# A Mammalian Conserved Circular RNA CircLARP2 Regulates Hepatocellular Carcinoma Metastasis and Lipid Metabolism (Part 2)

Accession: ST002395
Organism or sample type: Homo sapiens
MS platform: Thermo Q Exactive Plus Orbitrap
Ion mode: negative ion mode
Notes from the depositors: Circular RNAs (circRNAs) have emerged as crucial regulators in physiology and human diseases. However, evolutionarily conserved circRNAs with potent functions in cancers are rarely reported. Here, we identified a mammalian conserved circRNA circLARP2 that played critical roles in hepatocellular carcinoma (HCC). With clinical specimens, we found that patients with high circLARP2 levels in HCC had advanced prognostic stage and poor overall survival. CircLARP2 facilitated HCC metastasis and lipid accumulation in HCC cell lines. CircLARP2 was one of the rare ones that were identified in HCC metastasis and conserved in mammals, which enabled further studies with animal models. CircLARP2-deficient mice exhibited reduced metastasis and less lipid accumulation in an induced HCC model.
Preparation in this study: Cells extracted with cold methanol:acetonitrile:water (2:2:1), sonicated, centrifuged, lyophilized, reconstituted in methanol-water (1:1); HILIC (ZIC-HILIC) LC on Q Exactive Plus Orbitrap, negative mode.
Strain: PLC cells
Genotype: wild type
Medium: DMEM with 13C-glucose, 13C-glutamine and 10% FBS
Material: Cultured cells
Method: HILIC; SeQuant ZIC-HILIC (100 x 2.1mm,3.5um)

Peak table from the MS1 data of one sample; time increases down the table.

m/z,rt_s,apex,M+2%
636.253,295,7.5e5,11
600.204,295,5.2e5,20
704.241,295,3.9e5,16
297.243,295,6.3e5,-
118.927,295,3.7e5,-
592.266,296,4.3e5,-
595.276,296,2.2e5,-
624.203,296,1.6e5,-
660.253,296,1.6e5,-
467.316,297,6.0e5,-
134.894,297,5.1e5,-
118.927,297,3.7e5,-
496.305,297,1.5e5,-
588.331,298,9.0e5,13
659.328,298,1.7e5,-
656.318,298,1.5e5,-
544.266,298,2.2e5,-
479.288,298,7.9e5,9
118.927,298,3.5e5,-
132.942,298,2.4e5,-
324.877,299,2.3e5,-
271.228,300,3.8e5,-
294.256,300,3.4e5,-
296.263,300,2.8e5,-
352.210,300,2.4e5,-
425.375,300,2.0e5,-
367.246,300,1.7e5,-
292.250,300,2.9e5,-
269.212,301,3.7e5,-
290.243,301,1.6e5,-
158.978,301,2.2e5,-
636.253,301,7.9e5,11
600.204,301,6.3e5,20
654.212,301,1.8e5,-
571.276,302,9.1e5,10
704.241,302,4.2e5,12
526.294,302,4.0e5,-
639.263,302,3.8e5,-
529.304,302,3.0e5,-
772.228,302,2.3e5,-
